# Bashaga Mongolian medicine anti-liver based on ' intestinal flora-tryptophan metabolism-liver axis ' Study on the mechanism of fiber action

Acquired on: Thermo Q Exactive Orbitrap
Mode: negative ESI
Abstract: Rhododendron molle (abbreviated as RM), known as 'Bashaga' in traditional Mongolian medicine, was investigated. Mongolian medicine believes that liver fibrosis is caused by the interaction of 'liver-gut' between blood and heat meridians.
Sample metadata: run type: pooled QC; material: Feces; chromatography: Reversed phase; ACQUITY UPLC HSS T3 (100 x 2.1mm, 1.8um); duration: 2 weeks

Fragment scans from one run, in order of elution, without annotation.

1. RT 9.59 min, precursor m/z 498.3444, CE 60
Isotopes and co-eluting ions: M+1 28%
61.9869; 100 / 96.9587; 12 / 149.9487; 7 / 313.3574; 6 / 143.9771; 5 / 266.8048; 5
127.9784; 5 / 52.9413; 4

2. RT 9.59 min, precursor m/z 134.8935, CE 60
99.9244; 100 / 134.8936; 42 / 100.9248; 11

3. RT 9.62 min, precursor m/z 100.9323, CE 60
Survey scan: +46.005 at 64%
99.9244; 100 / 100.9245; 9 / 100.9322; 6 / 100.9596; 3

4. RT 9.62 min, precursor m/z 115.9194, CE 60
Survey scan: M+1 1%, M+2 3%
99.9244; 100 / 115.9194; 14 / 100.9246; 5

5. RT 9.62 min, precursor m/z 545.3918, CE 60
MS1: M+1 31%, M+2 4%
61.9869; 100

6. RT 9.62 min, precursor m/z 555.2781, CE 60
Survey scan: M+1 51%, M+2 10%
115.9192; 100 / 99.9245; 50 / 100.9322; 17 / 461.8311; 14 / 82.0805; 13 / 67.0137; 11

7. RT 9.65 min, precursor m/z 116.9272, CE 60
99.9244; 100 / 100.9246; 14 / 116.9272; 11

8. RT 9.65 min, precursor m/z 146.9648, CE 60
61.9869; 100

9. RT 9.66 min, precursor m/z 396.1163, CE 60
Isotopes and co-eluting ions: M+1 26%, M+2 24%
99.9244; 100 / 118.8983; 58 / 312.8261; 9 / 100.0267; 8 / 378.8092; 8 / 348.3937; 7
152.8858; 7 / 50.0459; 6

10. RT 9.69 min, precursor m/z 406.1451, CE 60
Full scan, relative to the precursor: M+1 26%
99.9243; 100 / 248.7767; 16 / 245.6505; 15 / 92.1393; 13 / 78.3415; 12 / 66.0523; 11

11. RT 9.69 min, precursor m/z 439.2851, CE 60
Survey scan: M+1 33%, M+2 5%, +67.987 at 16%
149.0596; 100 / 121.0646; 52 / 99.9242; 12 / 78.9577; 12 / 119.1471; 10 / 115.9188; 10
189.0816; 9 / 94.0258; 9

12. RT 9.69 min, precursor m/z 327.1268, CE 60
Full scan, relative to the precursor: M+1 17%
116.9272; 100 / 99.9244; 58 / 115.9197; 8 / 61.9871; 7

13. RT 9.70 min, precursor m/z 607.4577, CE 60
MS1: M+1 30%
99.9243; 100 / 247.2129; 93 / 238.9390; 70 / 159.8667; 68

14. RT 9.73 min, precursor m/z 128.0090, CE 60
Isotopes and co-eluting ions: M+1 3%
92.3414; 100 / 106.4913; 21 / 63.5803; 19 / 100.6981; 19 / 79.4635; 16

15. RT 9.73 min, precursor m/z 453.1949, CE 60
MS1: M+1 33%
115.9195; 100 / 99.9245; 69 / 100.9322; 32 / 116.9271; 14 / 400.3859; 7 / 347.6976; 6
163.9230; 6 / 156.8840; 6 / 88.8969; 6 / 89.1165; 5

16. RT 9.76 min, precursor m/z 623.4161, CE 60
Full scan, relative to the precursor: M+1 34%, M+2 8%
59.0124; 100 / 149.0592; 100 / 163.0750; 100 / 414.1410; 75 / 301.2289; 59 / 438.9507; 57
90.0516; 52 / 161.8887; 51 / 84.8964; 51

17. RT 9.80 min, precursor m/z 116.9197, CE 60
99.9244; 100 / 100.9245; 14

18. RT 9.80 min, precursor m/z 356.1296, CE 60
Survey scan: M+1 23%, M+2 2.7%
99.9243; 100 / 61.9869; 14 / 100.9246; 8 / 134.8212; 7 / 225.0785; 7 / 212.9840; 6
212.8777; 6 / 87.0585; 6 / 277.8746; 6

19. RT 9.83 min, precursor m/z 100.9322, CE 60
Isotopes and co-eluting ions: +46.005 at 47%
99.9244; 100 / 100.9246; 9 / 100.9322; 8 / 100.9595; 2

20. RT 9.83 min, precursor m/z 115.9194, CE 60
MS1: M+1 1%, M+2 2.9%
99.9244; 100 / 115.9194; 14 / 100.9245; 6

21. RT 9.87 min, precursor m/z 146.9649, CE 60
61.9869; 100 / 87.9239; 3

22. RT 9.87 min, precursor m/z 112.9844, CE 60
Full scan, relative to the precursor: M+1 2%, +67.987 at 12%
97.9299; 100 / 92.3419; 5

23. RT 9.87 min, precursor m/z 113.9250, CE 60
97.9299; 100 / 113.9247; 16

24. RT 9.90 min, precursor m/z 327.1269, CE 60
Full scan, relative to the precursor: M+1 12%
116.9273; 100 / 99.9244; 92 / 115.9192; 12 / 187.9320; 11 / 263.2154; 10 / 322.2387; 9

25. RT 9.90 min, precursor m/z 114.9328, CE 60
99.9244; 100 / 97.9299; 6

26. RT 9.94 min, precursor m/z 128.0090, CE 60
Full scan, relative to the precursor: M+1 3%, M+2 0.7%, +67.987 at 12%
99.9247; 100 / 108.4146; 74 / 72.3306; 69 / 82.4748; 66 / 93.5116; 63 / 65.8228; 62
62.0300; 61

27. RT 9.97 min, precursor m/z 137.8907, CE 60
99.9244; 100 / 100.9244; 34 / 93.0331; 32 / 101.9225; 9 / 137.8915; 8

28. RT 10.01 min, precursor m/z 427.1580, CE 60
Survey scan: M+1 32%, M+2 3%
99.9244; 100 / 116.9273; 36 / 115.9194; 36 / 100.9322; 10 / 100.9244; 5

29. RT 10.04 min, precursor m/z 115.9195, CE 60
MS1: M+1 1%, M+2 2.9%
99.9244; 100 / 115.9194; 9 / 100.9246; 6

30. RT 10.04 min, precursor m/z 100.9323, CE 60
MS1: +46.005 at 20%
99.9244; 100 / 100.9246; 9 / 100.9322; 6 / 100.9595; 2

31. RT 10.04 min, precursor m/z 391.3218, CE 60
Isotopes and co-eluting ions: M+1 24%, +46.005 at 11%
81.0331; 100 / 173.0488; 52 / 136.9601; 43

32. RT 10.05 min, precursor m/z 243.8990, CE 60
61.9869; 100 / 92.3440; 8 / 95.5166; 7 / 198.1474; 6 / 99.9243; 6 / 64.5700; 6
76.5965; 5 / 63.3609; 5

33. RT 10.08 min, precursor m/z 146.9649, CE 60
61.9869; 100 / 87.9238; 3

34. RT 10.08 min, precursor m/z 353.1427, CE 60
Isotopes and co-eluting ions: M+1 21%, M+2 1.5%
99.9244; 100 / 116.9272; 98 / 115.9194; 16 / 84.9372; 4 / 117.9269; 4 / 100.9245; 4

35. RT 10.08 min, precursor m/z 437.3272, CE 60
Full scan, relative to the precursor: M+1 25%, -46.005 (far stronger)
116.9275; 100 / 99.9245; 83 / 405.7528; 65 / 409.9199; 63 / 420.4647; 58 / 56.0747; 45
72.0357; 45

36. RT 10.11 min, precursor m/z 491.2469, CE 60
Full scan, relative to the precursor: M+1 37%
99.9243; 100 / 115.9195; 15 / 455.3109; 11 / 459.8175; 11 / 89.0727; 10 / 139.9524; 10
466.4754; 10 / 123.0078; 9 / 310.2916; 9 / 53.9237; 8

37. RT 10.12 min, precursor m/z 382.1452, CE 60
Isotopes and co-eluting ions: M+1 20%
99.9244; 100 / 360.0200; 10 / 61.9871; 10 / 176.1110; 9 / 231.0248; 9 / 86.9303; 8

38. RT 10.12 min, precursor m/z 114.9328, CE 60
99.9244; 100 / 97.9299; 7

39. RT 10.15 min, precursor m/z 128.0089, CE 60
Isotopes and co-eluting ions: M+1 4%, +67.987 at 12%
97.6013; 100 / 67.1951; 88 / 51.9649; 84 / 52.0805; 84

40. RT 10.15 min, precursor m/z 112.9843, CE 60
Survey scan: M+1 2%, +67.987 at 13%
97.9299; 100 / 92.3446; 4
